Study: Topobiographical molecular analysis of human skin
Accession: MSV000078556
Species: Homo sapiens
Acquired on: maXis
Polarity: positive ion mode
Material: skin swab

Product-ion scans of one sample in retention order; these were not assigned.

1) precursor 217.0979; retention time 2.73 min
Product m/z height %
99.042      6
101.060     9
105.034     8
111.042     31
113.058     6
115.052     7
127.111     8
128.060     14
129.053     7
142.073     7
147.042     6
151.108     7
155.068     64
156.073     14
173.079     100
174.071     19
186.028     6
189.092     22
199.094     18
201.087     14
201.119     6
207.055     7

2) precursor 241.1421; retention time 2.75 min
Product m/z height %
99.042      19
107.085     14
125.095     43
126.098     9
129.053     10
161.095     14
167.105     8
179.106     29
181.084     9
183.096     12
189.090     17
205.089     10
205.114     8
207.066     15
207.099     35
207.137     11
208.099     9
221.123     11
223.130     12
225.112     8
239.086     100
239.123     11

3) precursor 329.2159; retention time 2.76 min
Product m/z height %
91.057      9
95.046      12
105.031     18
112.090     10
143.115     9
149.058     46
151.081     10
155.069     9
155.104     21
175.119     20
195.101     13
209.113     13
221.123     9
223.131     9
275.202     13
287.045     9
293.117     13
311.138     9
327.144     12
327.173     11
327.209     22
329.216     100

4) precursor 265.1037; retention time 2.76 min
Product m/z height %
105.064     7
107.061     7
109.062     7
112.124     8
114.952     8
119.053     6
129.071     9
144.993     6
147.114     7
166.041     7
189.133     8
203.103     9
204.074     7
207.063     14
209.147     9
225.073     7
241.120     7
249.105     10
249.160     7
263.123     10
263.173     7
265.101     100

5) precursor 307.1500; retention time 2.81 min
Product m/z height %
144.111     5
151.036     7
159.080     6
162.005     7
163.041     6
178.061     5
181.046     7
181.121     5
182.122     5
199.133     6
201.113     7
251.192     5
254.156     5
255.044     5
259.059     5
260.997     5
273.165     5
287.145     5
289.137     6
305.136     6
305.179     6
307.151     100

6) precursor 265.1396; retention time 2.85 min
Product m/z height %
107.084     6
115.051     10
116.060     6
125.094     8
128.060     6
141.067     7
144.056     7
145.064     6
153.089     6
161.094     10
171.100     12
179.032     6
187.075     16
189.114     6
219.101     8
227.129     23
231.103     9
245.137     12
247.134     6
249.110     100
250.111     12
265.139     65

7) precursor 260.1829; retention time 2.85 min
Product m/z height %
97.096      21
107.085     21
109.100     16
119.033     31
125.092     17
133.052     15
139.079     21
143.105     14
160.060     97
161.060     26
161.104     14
162.048     21
171.101     56
172.060     34
186.072     17
188.054     44
189.113     24
207.132     18
227.128     63
240.158     14
245.136     53
258.169     100

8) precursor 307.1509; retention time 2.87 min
Product m/z height %
144.073     5
145.047     9
157.063     7
165.074     5
174.963     5
181.044     5
188.100     5
210.157     5
219.075     5
223.050     5
227.098     5
253.079     6
253.143     5
264.170     5
265.167     5
267.159     5
279.124     6
289.142     14
297.092     5
297.144     5
305.136     5
307.150     100

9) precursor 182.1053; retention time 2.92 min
Product m/z height %
107.069     16
163.132     100
164.135     9
182.105     48

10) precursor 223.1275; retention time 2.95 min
Product m/z height %
119.083     2
133.098     2
135.077     2
149.009     2
151.067     2
152.036     2
156.110     2
163.130     5
164.120     2
177.091     3
179.044     2
185.097     2
203.106     2
205.124     3
206.125     4
207.135     4
213.114     4
214.120     12
215.116     3
220.088     2
221.114     5
223.128     100

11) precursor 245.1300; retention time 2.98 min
Product m/z height %
109.096     11
113.095     9
125.094     28
131.040     9
135.082     9
141.088     13
149.088     12
153.060     10
155.108     17
171.100     14
173.132     10
180.072     9
183.102     9
185.117     11
189.080     14
189.110     17
198.184     100
201.074     10
207.139     14
219.090     12
226.112     13
243.116     9

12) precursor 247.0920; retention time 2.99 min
Product m/z height %
111.078     7
119.053     12
127.067     7
139.110     8
141.087     8
147.108     8
163.080     8
171.097     9
179.107     9
180.043     8
193.073     12
197.116     12
198.185     8
199.182     7
202.056     11
205.086     8
208.055     7
227.122     8
228.149     8
229.143     13
242.094     9
247.092     100

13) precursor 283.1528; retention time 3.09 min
Product m/z height %
95.052      8
107.048     31
109.067     13
123.079     9
125.062     12
133.062     17
149.096     9
155.108     9
165.091     25
170.048     8
173.091     11
183.099     36
184.106     16
187.113     11
205.123     11
217.128     9
225.147     12
249.148     12
267.127     11
281.130     16
281.162     12
283.150     100

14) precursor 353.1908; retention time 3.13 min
Product m/z height %
97.065      10
125.080     10
127.073     13
130.074     10
145.067     14
148.078     9
169.090     9
183.098     16
185.114     13
189.125     9
209.154     9
213.089     9
217.157     9
219.087     10
222.086     14
229.061     10
256.099     9
281.071     11
318.158     9
351.174     85
351.212     42
353.191     100

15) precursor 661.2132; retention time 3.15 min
Product m/z height %
119.052     14
149.059     23
151.041     13
153.056     13
177.051     17
181.049     100
182.051     13
209.080     15
227.065     11
273.110     12
283.080     12
301.106     33
319.115     55
319.148     17
323.148     16
325.091     12
327.134     12
343.098     17
365.135     15
365.201     11
379.170     11
381.189     12

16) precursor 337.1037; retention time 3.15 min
Product m/z height %
109.105     5
111.082     5
115.057     4
122.065     4
176.983     4
177.086     4
178.156     4
191.106     6
209.113     6
225.080     4
242.099     4
250.084     4
283.154     23
284.152     5
285.115     5
301.100     4
301.165     5
303.088     4
307.099     4
335.141     6
335.182     19
337.102     100

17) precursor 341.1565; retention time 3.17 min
Product m/z height %
105.032     46
127.071     9
163.072     100
164.075     12
181.051     16
195.096     11
209.112     14
225.149     10
236.039     9
250.124     9
267.162     15
307.167     9
307.194     9
321.207     9
322.162     10
325.206     11
339.053     17
339.133     15
339.150     12
339.178     30
339.212     16
341.158     56

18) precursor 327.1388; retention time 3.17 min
Product m/z height %
109.063     9
129.087     9
133.096     12
152.054     11
153.087     12
155.104     15
171.107     9
181.042     9
187.005     9
193.121     12
209.152     14
247.137     9
271.190     10
275.156     12
289.189     14
293.173     11
295.191     13
309.158     11
311.193     10
325.159     27
325.197     47
327.140     100

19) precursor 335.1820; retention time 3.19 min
Product m/z height %
104.100     5
105.030     5
109.101     5
115.054     5
115.077     6
122.068     5
123.045     5
135.085     5
137.063     6
145.067     5
148.045     5
149.059     13
151.069     5
153.102     5
194.091     7
212.112     5
230.107     5
247.168     6
299.174     7
333.120     8
333.168     8
335.181     100

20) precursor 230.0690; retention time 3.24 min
Product m/z height %
105.033     31
106.033     4
149.058     100
150.061     15
178.999     4
211.095     58
212.099     18
230.069     42

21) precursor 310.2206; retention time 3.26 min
Product m/z height %
103.052     30
108.013     33
111.049     30
117.092     30
123.083     34
147.102     100
173.108     30
191.103     46
201.104     42
201.160     31
205.123     31
209.115     30
209.155     30
236.111     32
245.042     47
249.144     44
255.181     37
273.155     34
276.206     31
277.065     33
293.186     39
295.192     42

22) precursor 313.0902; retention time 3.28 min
Product m/z height %
99.008      10
105.031     39
107.084     10
123.116     10
143.107     10
149.058     100
151.038     11
153.090     13
173.128     9
177.086     10
181.117     14
191.050     9
195.075     9
209.113     15
224.091     9
259.207     12
277.175     13
293.166     15
295.079     12
295.176     14
311.146     34
311.181     26

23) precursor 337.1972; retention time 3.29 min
Product m/z height %
109.061     5
119.090     6
146.096     6
147.962     6
148.107     6
177.119     5
181.085     5
184.088     6
185.161     6
191.023     5
193.131     6
197.090     6
210.962     6
217.752     5
244.130     6
259.138     6
268.153     6
297.185     6
308.672     6
319.147     6
335.180     23
337.194     100

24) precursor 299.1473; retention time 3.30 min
Product m/z height %
105.033     15
125.093     15
133.098     17
137.098     18
151.110     17
155.106     13
167.105     15
177.087     22
179.105     40
193.040     15
205.118     15
207.095     16
221.151     13
223.132     44
225.108     15
237.159     14
257.249     17
265.143     20
266.152     23
283.152     48
284.164     15
299.145     100

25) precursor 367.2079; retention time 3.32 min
Product m/z height %
121.100     5
178.073     4
183.024     3
183.094     5
187.071     5
192.146     4
200.049     4
217.081     4
235.092     5
243.101     5
251.123     29
252.126     11
291.154     8
293.135     7
308.152     4
309.164     19
310.171     8
349.191     3
350.192     6
365.134     96
365.196     24
367.207     100

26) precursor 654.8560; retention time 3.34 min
Product m/z height %
125.056     12
147.047     14
185.163     13
193.121     11
213.158     30
313.160     21
333.168     13
337.104     37
337.202     10
338.100     15
341.186     10
351.178     12
351.216     12
365.138     14
417.703     14
490.234     10
578.544     10
651.368     11
652.404     16
652.664     10
653.324     10
654.859     100

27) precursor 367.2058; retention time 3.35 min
Product m/z height %
111.074     3
141.115     3
159.113     4
167.063     4
191.108     3
211.129     5
218.122     3
249.154     4
251.124     24
293.133     6
295.157     4
297.092     3
309.164     14
323.135     3
329.098     3
329.131     3
342.133     4
349.195     4
361.191     3
365.134     100
365.191     24
367.209     82

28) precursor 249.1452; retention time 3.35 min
Product m/z height %
97.061      5
130.072     5
131.080     5
140.143     6
160.987     5
161.057     5
163.151     5
165.087     5
173.059     5
174.059     5
181.047     5
184.088     11
189.126     5
197.105     5
199.094     5
202.088     5
205.041     6
211.117     5
216.048     7
220.094     5
239.056     5
249.145     100

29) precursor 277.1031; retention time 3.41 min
Product m/z height %
93.065      10
103.054     10
107.046     10
121.098     10
129.085     9
155.093     10
155.989     10
165.093     10
175.110     13
176.060     10
176.083     10
199.095     11
207.133     10
217.106     14
223.166     14
229.082     11
231.091     10
262.145     17
267.132     10
268.131     10
275.122     11
277.101     100

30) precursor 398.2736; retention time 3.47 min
Product m/z height %
103.074     19
129.090     20
133.083     29
147.101     39
151.050     8
173.117     18
177.111     8
191.126     15
217.134     10
221.131     10
223.102     13
224.100     13
225.109     9
235.150     12
240.127     7
241.103     11
327.150     10
349.190     11
381.244     22
396.167     9
396.198     13
398.273     100

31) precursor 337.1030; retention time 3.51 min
Product m/z height %
93.065      3
105.032     3
113.059     4
124.083     4
131.014     3
155.101     4
157.103     3
183.075     3
185.111     3
197.130     3
209.160     3
223.127     3
224.103     3
247.082     4
249.122     3
303.161     3
305.164     4
309.172     3
321.212     3
335.139     6
335.181     34
337.103     100

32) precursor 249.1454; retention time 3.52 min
Product m/z height %
104.050     3
115.052     2
117.071     3
121.062     4
137.105     2
145.063     2
145.101     2
151.069     2
155.083     3
167.062     4
172.079     3
175.076     2
183.075     3
201.054     2
207.103     3
217.045     4
227.095     3
231.142     2
246.032     3
247.090     4
247.128     2
249.145     100

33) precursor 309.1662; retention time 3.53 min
Product m/z height %
105.069     9
111.040     6
127.111     6
133.097     8
138.102     6
139.004     6
143.072     6
147.079     11
173.098     6
183.167     6
199.145     6
203.140     6
209.149     8
245.045     10
249.144     7
250.131     7
275.161     6
291.151     8
291.192     8
307.146     7
307.184     10
309.164     100

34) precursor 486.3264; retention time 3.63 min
Product m/z height %
103.072     26
111.076     7
126.058     6
129.087     15
147.098     23
161.115     10
165.089     10
193.084     6
224.073     7
227.123     6
267.034     7
283.153     8
305.193     13
307.189     6
311.136     9
317.148     6
318.122     11
453.267     9
469.302     10
483.260     7
484.253     10
486.324     100

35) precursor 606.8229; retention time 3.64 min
Product m/z height %
125.093     17
161.095     16
201.121     41
215.133     15
230.119     16
245.076     36
253.093     16
265.136     16
267.154     45
285.158     20
305.165     14
312.154     14
337.111     20
344.137     18
365.131     76
366.141     31
381.252     17
383.211     15
412.211     20
435.196     18
591.320     17
606.820     100

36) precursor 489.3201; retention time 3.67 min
Product m/z height %
105.066     15
119.081     27
121.100     16
135.079     22
145.102     20
147.117     14
161.093     16
173.131     14
187.108     24
235.172     13
283.195     14
307.162     12
395.261     15
423.284     25
435.285     27
437.285     14
441.297     62
453.298     51
454.300     48
471.310     57
472.316     22
489.315     100

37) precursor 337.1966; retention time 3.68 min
Product m/z height %
113.095     4
123.076     6
125.058     5
125.091     3
142.082     3
153.082     4
179.108     4
183.098     4
186.082     3
189.164     4
193.128     3
194.091     4
199.083     4
213.052     3
221.124     4
223.095     5
237.102     4
277.138     5
309.165     4
335.147     5
335.184     31
337.196     100

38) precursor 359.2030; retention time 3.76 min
Product m/z height %
97.065      6
105.032     30
111.078     6
129.053     5
163.074     100
164.077     9
169.096     6
179.068     6
207.099     6
216.066     6
259.152     6
267.098     6
291.197     6
307.192     7
319.176     6
321.172     6
323.204     8
328.150     7
329.096     8
339.179     7
357.128     6
359.203     81

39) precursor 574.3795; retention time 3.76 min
Product m/z height %
103.076     8
128.111     6
129.091     9
147.105     6
173.117     19
191.141     6
225.116     6
227.155     6
247.039     6
294.179     7
327.175     6
329.109     8
335.176     7
351.885     7
365.135     24
452.198     6
484.071     8
537.315     6
538.301     6
555.331     7
557.360     9
574.378     100

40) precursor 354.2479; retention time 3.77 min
Product m/z height %
99.039      7
103.075     14
105.066     6
143.973     7
147.103     6
148.049     6
149.133     6
157.083     6
165.107     6
197.127     7
199.096     10
203.053     7
223.077     6
247.143     6
264.137     6
275.191     9
276.133     7
336.267     6
339.275     6
351.212     24
352.215     100
354.246     11

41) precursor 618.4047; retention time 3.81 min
Product m/z height %
107.042     7
107.085     7
117.087     7
181.122     7
182.025     7
185.050     8
204.116     8
219.130     7
225.143     8
282.165     8
324.688     9
336.191     7
343.156     10
349.192     7
370.217     7
452.266     7
459.133     8
502.776     7
559.010     8
563.319     10
581.297     13
618.403     100

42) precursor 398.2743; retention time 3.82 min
Product m/z height %
103.074     80
121.099     12
131.085     14
131.107     11
143.103     12
147.099     88
148.103     11
169.087     11
191.128     23
197.116     10
213.116     19
215.178     12
253.165     14
269.137     10
291.198     12
361.205     12
361.271     14
362.200     10
363.216     11
379.269     11
381.223     10
398.272     100

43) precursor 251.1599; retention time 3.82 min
Product m/z height %
111.078     6
128.059     7
135.122     6
137.096     10
149.094     6
149.135     6
150.067     6
156.118     6
163.104     6
163.143     7
187.152     6
189.126     7
193.120     7
205.044     6
206.104     7
209.120     7
216.107     7
219.061     6
232.111     9
233.147     7
239.927     7
251.161     100

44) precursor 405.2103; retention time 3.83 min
Product m/z height %
106.075     7
148.049     7
169.121     9
175.094     7
199.097     9
210.119     12
213.112     27
217.109     9
217.143     13
231.123     16
243.121     22
245.137     13
254.054     7
333.196     9
369.187     12
373.220     10
387.199     50
388.200     12
389.206     8
402.215     8
403.176     10
403.228     100

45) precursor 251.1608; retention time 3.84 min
Product m/z height %
104.054     4
105.068     4
117.066     4
121.101     4
141.124     4
149.104     4
165.087     5
165.120     4
169.132     4
172.079     4
175.110     4
197.004     4
207.084     4
209.158     4
212.101     4
215.190     4
233.149     14
235.168     5
240.115     7
244.932     4
249.141     23
251.160     100

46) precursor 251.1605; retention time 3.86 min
Product m/z height %
109.069     4
109.099     7
135.079     5
137.026     4
137.096     4
145.094     4
151.074     4
163.112     9
167.101     4
175.111     5
177.052     4
189.118     4
203.067     4
205.157     4
214.133     4
221.151     4
231.109     5
233.147     10
242.115     4
249.108     4
249.145     23
251.159     100

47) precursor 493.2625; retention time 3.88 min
Product m/z height %
123.078     11
125.097     13
137.056     10
149.092     14
155.099     10
167.104     10
192.140     12
209.109     10
213.103     12
221.154     11
227.125     25
239.096     13
245.138     38
251.168     12
252.166     10
259.150     13
263.120     11
305.158     20
457.242     22
475.254     100
476.254     17
491.265     12

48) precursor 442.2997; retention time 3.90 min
Product m/z height %
103.074     23
110.035     8
121.103     8
123.041     12
123.077     15
147.100     60
155.112     8
165.115     7
167.098     9
173.123     11
174.117     8
253.165     10
261.112     17
332.229     7
389.200     8
393.266     8
405.258     11
407.236     11
425.205     10
425.234     8
427.212     13
442.300     100

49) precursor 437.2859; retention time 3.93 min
Product m/z height %
161.058     5
167.064     6
183.112     5
187.078     5
191.067     4
191.105     5
215.138     6
228.115     6
247.074     4
281.134     4
281.241     5
290.132     4
309.190     4
329.185     5
369.207     5
383.246     5
385.290     5
399.249     6
433.763     5
435.237     37
435.255     22
437.286     100

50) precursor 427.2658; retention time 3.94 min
Product m/z height %
97.108      10
115.052     9
123.077     12
133.090     9
143.103     16
147.113     11
149.098     15
203.143     13
231.082     10
237.080     10
249.144     12
261.087     14
275.143     12
310.113     10
324.131     19
375.253     14
389.231     13
395.244     13
395.308     10
425.209     19
425.250     37
427.263     100

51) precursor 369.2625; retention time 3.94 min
Product m/z height %
109.063     7
109.094     8
125.096     6
143.103     9
147.110     7
149.102     6
149.140     6
179.142     6
219.142     7
237.175     7
259.202     11
262.093     6
263.076     6
273.256     6
277.220     13
320.108     6
321.186     6
351.258     9
367.145     7
367.159     9
367.209     100
369.262     15

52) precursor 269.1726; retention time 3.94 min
Product m/z height %
107.082     17
117.070     8
134.102     10
147.081     9
149.057     9
149.134     14
157.063     9
159.116     39
163.108     11
165.124     14
175.110     12
181.087     10
183.081     11
187.073     9
198.083     10
211.129     10
219.095     9
229.113     9
233.152     9
235.138     9
267.155     100
269.170     27

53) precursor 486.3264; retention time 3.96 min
Product m/z height %
103.076     12
109.007     4
125.058     5
143.111     4
147.099     9
165.061     5
174.096     5
185.112     6
223.137     4
242.087     5
261.109     11
297.185     7
306.190     4
325.157     4
341.159     5
367.234     6
451.269     6
467.267     5
469.243     4
483.215     5
484.307     6
486.326     100

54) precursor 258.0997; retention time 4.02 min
Product m/z height %
101.897     5
105.033     60
106.038     11
107.050     5
119.084     5
141.087     8
143.104     5
163.074     100
163.108     5
164.078     23
171.104     5
221.125     5
223.160     7
225.153     5
235.070     5
239.126     62
240.128     12
241.127     6
241.182     5
246.082     5
256.192     5
258.100     9

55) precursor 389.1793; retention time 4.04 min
Product m/z height %
113.061     7
125.056     8
127.071     7
155.069     33
169.124     7
173.077     14
183.138     12
193.125     7
206.078     6
217.111     7
236.075     17
244.066     8
251.049     7
261.140     14
333.187     8
345.151     9
346.162     7
351.217     11
352.223     8
353.225     9
371.200     13
389.181     100

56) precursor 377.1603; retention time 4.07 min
Product m/z height %
105.034     5
160.990     5
179.000     5
191.059     3
197.011     5
197.080     4
215.020     4
258.100     100
259.102     9
277.073     10
295.081     12

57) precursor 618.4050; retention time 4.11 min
Product m/z height %
94.056      10
106.059     10
115.052     15
147.100     16
183.116     11
198.069     11
217.128     11
242.149     12
249.137     14
269.177     11
282.175     10
286.184     11
307.168     11
353.242     11
381.200     11
392.229     11
395.725     11
404.258     11
488.295     10
583.334     11
596.942     10
618.403     100

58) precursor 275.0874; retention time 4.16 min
Product m/z height %
79.096      6
119.088     7
125.094     9
147.118     7
148.076     7
159.063     6
181.046     7
192.093     7
197.105     7
198.086     7
214.124     8
217.113     7
217.150     7
233.066     7
238.153     9
241.088     7
242.087     7
258.153     7
259.174     7
259.207     9
265.118     7
275.088     100

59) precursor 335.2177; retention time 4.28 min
Product m/z height %
100.021     16
109.101     14
123.043     17
123.118     14
135.064     14
150.063     20
155.106     14
159.141     15
161.014     16
183.094     15
185.131     24
200.083     17
217.160     14
252.116     15
255.108     14
279.229     16
291.244     16
297.065     17
297.236     15
333.166     27
333.203     22
335.217     100

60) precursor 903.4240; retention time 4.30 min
Product m/z height %
209.045     7
223.064     4
227.057     22
227.132     4
245.069     18
246.067     4
263.078     11
283.084     18
301.094     27
302.098     5
319.104     6
453.172     5
455.223     3
471.188     100
472.189     23
473.191     6
903.424     19

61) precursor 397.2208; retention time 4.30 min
Product m/z height %
125.092     20
133.100     17
135.079     11
137.091     9
149.094     11
153.087     13
171.102     17
177.088     9
189.112     18
227.124     54
229.140     16
245.137     24
277.139     12
297.166     11
345.206     10
361.231     10
377.224     8
381.222     11
394.245     13
395.203     10
395.238     10
397.220     100

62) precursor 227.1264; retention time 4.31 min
Product m/z height %
97.099      9
107.083     13
109.064     8
109.096     9
117.001     11
121.100     8
135.081     10
139.110     8
143.108     12
149.057     14
154.053     8
161.138     9
171.101     26
178.996     9
185.077     8
189.116     9
191.144     8
192.146     8
198.114     9
206.127     8
209.150     23
227.125     100

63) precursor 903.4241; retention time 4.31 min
Product m/z height %
105.068     6
131.081     9
139.119     6
145.097     6
167.107     8
209.044     8
225.104     8
227.057     15
227.123     9
245.069     27
246.071     7
263.079     18
283.080     14
301.093     21
351.182     6
415.234     5
455.218     13
471.189     100
472.191     21
473.200     12
475.267     7
903.422     24
